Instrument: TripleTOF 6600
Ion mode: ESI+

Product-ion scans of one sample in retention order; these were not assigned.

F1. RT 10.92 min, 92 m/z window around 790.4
(559.7030, 100); (566.6208, 61); (587.5981, 70); (619.5839, 61); (623.6239, 69); (626.6603, 78); (633.6901, 78); (642.5306, 56); (653.7195, 74); (657.6501, 74); (670.5430, 58); (675.7864, 81); (686.6747, 64); (703.0241, 59); (705.5419, 62); (723.6497, 72); (747.6039, 85); (1082.5229, 59)

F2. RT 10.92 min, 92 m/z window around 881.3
(696.6110, 77); (699.0480, 60); (710.5361, 54); (724.6144, 58); (732.5227, 55); (745.5698, 62); (746.6539, 55); (749.5905, 69); (750.5232, 56); (759.6267, 56); (784.4535, 53); (791.6444, 64); (806.4658, 58); (826.3267, 58); (853.4049, 59); (875.5222, 52); (922.0103, 100); (1022.5531, 73)

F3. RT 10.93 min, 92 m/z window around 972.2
(692.6069, 46); (738.5272, 100); (746.5138, 53); (747.6116, 74); (748.5558, 42); (749.4502, 42); (763.5214, 59); (769.6088, 75); (776.6142, 49); (785.4630, 60); (785.9764, 49); (786.4904, 43); (795.3925, 60); (834.4647, 56); (848.4786, 51); (888.4390, 69); (899.4781, 52); (915.3019, 47)

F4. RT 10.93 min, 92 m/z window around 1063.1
(717.4578, 77); (744.6540, 73); (780.5721, 100); (782.6325, 80); (810.4615, 92); (811.5648, 76); (812.4912, 82); (822.5781, 82); (834.5394, 62); (843.3606, 78); (861.3304, 63); (863.4863, 63); (865.4783, 63); (899.4097, 64); (902.6272, 75); (919.4960, 65); (956.6013, 89); (968.4307, 67)

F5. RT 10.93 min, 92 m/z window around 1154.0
(614.3256, 60); (752.5156, 80); (782.4860, 54); (800.4877, 55); (806.5594, 62); (808.6268, 62); (816.3949, 56); (819.5378, 98); (851.4875, 57); (860.4905, 100); (915.4910, 55); (917.5339, 59); (946.4104, 56); (950.7487, 53); (961.4416, 60); (964.2943, 68); (971.4027, 53); (1004.5083, 54)

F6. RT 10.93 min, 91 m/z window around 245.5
(149.0200, 25); (182.9586, 41); (190.9343, 16); (205.0822, 18); (207.0292, 15); (208.9401, 17); (214.9150, 18); (217.1026, 23); (221.1534, 14); (223.0600, 37); (223.9860, 33); (239.0855, 24); (240.9110, 13); (269.9546, 100); (271.9529, 94); (273.9515, 22); (279.1568, 31); (281.0484, 19)

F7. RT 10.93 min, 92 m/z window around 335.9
(258.8618, 16); (272.8774, 12); (281.0472, 100); (282.0475, 27); (283.0471, 17); (297.0791, 70); (298.0790, 21); (299.0663, 25); (300.8695, 10); (301.1374, 57); (302.1420, 9); (308.0846, 12); (313.9005, 18); (335.2136, 10); (355.0677, 12); (358.8889, 11); (360.8879, 14); (371.1006, 16)

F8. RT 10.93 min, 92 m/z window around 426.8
(367.7956, 19); (369.7932, 18); (371.7914, 47); (372.7933, 20); (404.7903, 47); (408.7853, 19); (413.7994, 19); (421.3231, 19); (429.0860, 21); (430.8846, 30); (441.7996, 56); (442.8016, 23); (445.7920, 69); (447.7982, 29); (449.7887, 100); (450.7887, 25); (463.7949, 17); (467.7974, 30)

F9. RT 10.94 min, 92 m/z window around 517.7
(371.7903, 31); (372.7943, 8); (404.7885, 21); (439.8004, 12); (441.7970, 92); (442.7984, 35); (443.7968, 30); (444.8035, 8); (445.7932, 100); (446.7940, 27); (447.7914, 20); (449.7867, 42); (450.7905, 9); (459.8066, 21); (460.8103, 8); (463.8014, 18); (482.8266, 16); (486.8217, 12)

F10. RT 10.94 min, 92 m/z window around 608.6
(355.0616, 100); (472.7172, 56); (474.6880, 41); (481.7336, 47); (484.7318, 42); (503.7210, 45); (510.7252, 61); (516.6846, 47); (516.7478, 44); (519.6728, 47); (520.7200, 41); (522.7126, 46); (533.7240, 50); (544.7382, 42); (558.7256, 41); (566.7253, 43); (571.6734, 45); (610.1815, 49)

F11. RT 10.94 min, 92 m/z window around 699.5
(524.6933, 62); (545.6815, 66); (548.6409, 50); (549.7531, 48); (556.6989, 48); (564.6636, 88); (569.6735, 60); (572.7316, 86); (576.7003, 49); (592.6428, 47); (596.6662, 55); (597.6442, 69); (599.6529, 100); (602.7112, 53); (603.6819, 67); (613.5984, 72); (633.7039, 49); (659.6719, 67)

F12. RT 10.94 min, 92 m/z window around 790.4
(562.6701, 64); (571.6210, 83); (572.7254, 52); (595.6376, 54); (600.6053, 64); (623.6181, 100); (630.5952, 65); (639.5950, 66); (642.6548, 66); (644.6042, 86); (654.6225, 77); (668.6595, 57); (670.6881, 72); (706.5619, 53); (712.6215, 64); (734.6867, 76); (739.6454, 54); (775.5912, 100)

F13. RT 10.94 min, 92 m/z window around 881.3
(649.6172, 57); (656.5524, 43); (670.5618, 68); (673.5942, 44); (677.5797, 44); (710.0004, 45); (715.5881, 75); (715.6423, 45); (716.5642, 100); (716.6281, 45); (724.5486, 50); (753.6771, 41); (760.8324, 46); (763.5093, 57); (764.5213, 67); (770.5699, 47); (800.4483, 48); (813.4938, 48)

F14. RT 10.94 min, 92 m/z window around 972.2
(658.6531, 63); (716.6244, 59); (727.5059, 53); (730.6495, 53); (731.5647, 73); (748.6118, 87); (763.5988, 67); (768.5283, 54); (769.5402, 54); (770.5359, 61); (776.6092, 61); (782.5543, 61); (834.5973, 74); (855.4980, 57); (856.4533, 100); (864.4205, 72); (867.4456, 90); (948.3853, 68)

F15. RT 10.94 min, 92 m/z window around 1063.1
(699.6448, 59); (774.5936, 46); (798.5120, 74); (798.6225, 63); (813.4726, 71); (814.4153, 59); (838.5341, 56); (842.5486, 97); (842.9742, 64); (855.4919, 49); (859.3986, 81); (863.4697, 65); (888.3840, 62); (903.4664, 100); (904.3926, 75); (997.5738, 44); (1052.4592, 45); (1136.6198, 47)

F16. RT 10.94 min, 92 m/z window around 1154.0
(737.2945, 66); (748.5906, 74); (786.5706, 53); (825.5894, 47); (826.5438, 70); (867.5014, 52); (894.6506, 49); (898.6691, 61); (901.4210, 90); (945.4440, 100); (950.5208, 50); (956.3641, 59); (958.4138, 55); (960.4924, 50); (978.4111, 51); (995.4436, 43); (1010.4474, 69); (1013.4139, 43)

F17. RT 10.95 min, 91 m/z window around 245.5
(137.9611, 23); (149.0213, 28); (182.9583, 41); (190.9359, 16); (205.0818, 23); (207.0275, 18); (214.9143, 20); (217.1021, 30); (223.0612, 45); (223.9853, 31); (239.0849, 19); (240.9118, 16); (246.2381, 18); (269.9551, 100); (271.9529, 91); (273.9530, 23); (279.1569, 34); (281.0461, 22)

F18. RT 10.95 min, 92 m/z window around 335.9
(258.8586, 9); (272.8752, 12); (281.0481, 100); (282.0475, 31); (283.0449, 14); (297.0794, 75); (298.0792, 21); (299.0703, 23); (300.8723, 12); (301.1373, 55); (302.1419, 9); (308.0885, 9); (313.9042, 16); (335.2151, 7); (355.0676, 13); (358.8859, 11); (360.8830, 15); (371.0979, 9)

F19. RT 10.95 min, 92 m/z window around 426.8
(341.0138, 20); (367.7902, 18); (371.7916, 49); (392.8134, 20); (393.2983, 27); (399.3436, 32); (404.7894, 28); (413.7993, 33); (429.0835, 18); (432.8763, 21); (441.7961, 50); (445.1147, 28); (445.7921, 80); (446.7925, 22); (447.7887, 19); (449.7846, 100); (450.7878, 38); (467.7954, 22)

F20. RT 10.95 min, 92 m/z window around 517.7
(371.7927, 25); (372.7942, 8); (404.7914, 14); (439.8042, 11); (441.7979, 84); (442.7970, 36); (443.7980, 28); (444.7981, 7); (445.7924, 100); (446.7939, 27); (447.7914, 20); (449.7876, 45); (450.7868, 8); (459.8100, 14); (463.8025, 16); (467.7957, 7); (482.8226, 15); (486.8201, 12)

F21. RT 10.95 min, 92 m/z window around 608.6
(214.9129, 46); (355.0691, 95); (441.7898, 52); (442.8002, 43); (461.7983, 44); (484.7249, 100); (497.7122, 48); (506.7273, 54); (515.7114, 47); (516.7546, 55); (530.7252, 59); (532.6826, 49); (536.6835, 53); (546.6517, 50); (552.6504, 50); (563.7064, 44); (587.7009, 43); (615.1539, 65)

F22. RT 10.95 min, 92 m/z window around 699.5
(550.6468, 61); (554.7383, 84); (557.7410, 68); (571.6970, 91); (580.6383, 63); (581.6682, 80); (591.1650, 64); (591.6451, 78); (603.6718, 67); (604.6420, 64); (609.7397, 100); (615.7043, 71); (629.6861, 75); (632.7285, 78); (639.6583, 75); (655.6487, 61); (672.7078, 74); (689.1509, 66)

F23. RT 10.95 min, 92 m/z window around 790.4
(461.8104, 52); (562.6526, 64); (571.6050, 73); (594.6273, 71); (600.7387, 54); (638.6247, 62); (642.5801, 68); (652.7195, 56); (658.5752, 100); (665.5280, 63); (666.6515, 91); (668.5548, 63); (673.5746, 76); (674.7568, 57); (697.5957, 84); (700.6935, 58); (701.5610, 87); (750.5986, 53)

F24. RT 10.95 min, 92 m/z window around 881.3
(552.6671, 72); (598.6855, 50); (622.5861, 87); (638.6523, 52); (671.5147, 69); (696.6354, 100); (700.7243, 49); (704.6588, 76); (708.5851, 49); (723.6805, 50); (726.5384, 50); (737.6530, 50); (738.5158, 50); (739.7237, 61); (765.4685, 57); (782.5641, 57); (798.5654, 52); (913.1802, 56)

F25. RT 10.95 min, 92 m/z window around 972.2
(656.6308, 59); (686.6729, 60); (688.5634, 60); (746.5479, 59); (750.6593, 55); (773.6558, 64); (778.4130, 64); (779.4243, 64); (780.6147, 100); (785.5973, 48); (787.5969, 64); (792.4919, 48); (803.4191, 81); (808.4800, 65); (821.5145, 49); (831.4991, 50); (935.7726, 79); (957.4523, 53)

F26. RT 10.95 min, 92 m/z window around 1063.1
(725.5602, 49); (749.5150, 44); (756.5212, 44); (774.4958, 72); (778.5325, 56); (809.4252, 51); (836.4125, 43); (837.4230, 81); (859.3903, 59); (862.5221, 59); (863.4173, 100); (884.3513, 77); (890.5745, 54); (904.4905, 48); (909.3035, 36); (911.4944, 36); (925.4307, 46); (943.4568, 55)

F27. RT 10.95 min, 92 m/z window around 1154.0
(787.4136, 50); (793.6327, 47); (831.4676, 61); (835.5161, 68); (839.5225, 48); (867.3990, 49); (873.6008, 49); (875.7148, 56); (894.3925, 49); (897.4296, 78); (917.6029, 100); (944.4795, 54); (959.5894, 66); (981.5372, 59); (990.5019, 48); (1022.5344, 53); (1070.3326, 58); (1072.3783, 77)

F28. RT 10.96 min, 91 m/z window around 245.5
(141.9550, 14); (149.0200, 21); (182.9576, 36); (190.9340, 15); (207.0281, 17); (208.9409, 15); (214.9154, 19); (217.1021, 15); (223.0600, 36); (223.9862, 31); (230.8849, 14); (239.0850, 21); (246.2365, 17); (269.9544, 100); (271.9525, 82); (273.9497, 19); (279.1563, 19); (281.0476, 17)

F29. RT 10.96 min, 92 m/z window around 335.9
(272.8719, 15); (281.0471, 100); (282.0482, 30); (283.0436, 16); (297.0782, 79); (298.0800, 21); (299.0670, 28); (300.8735, 14); (301.1383, 55); (303.8798, 10); (308.0856, 12); (313.9022, 25); (333.1973, 9); (355.0666, 11); (358.8823, 10); (360.8842, 15); (371.0984, 11); (371.3104, 9)

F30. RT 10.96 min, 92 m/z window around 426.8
(214.9140, 19); (318.7907, 21); (371.7909, 56); (375.7831, 24); (385.8085, 21); (392.8128, 20); (404.7883, 37); (413.8057, 33); (417.8005, 22); (441.7961, 67); (442.7935, 27); (443.7978, 22); (445.1176, 20); (445.7914, 60); (446.7916, 25); (447.7870, 20); (449.7822, 100); (467.7930, 26)
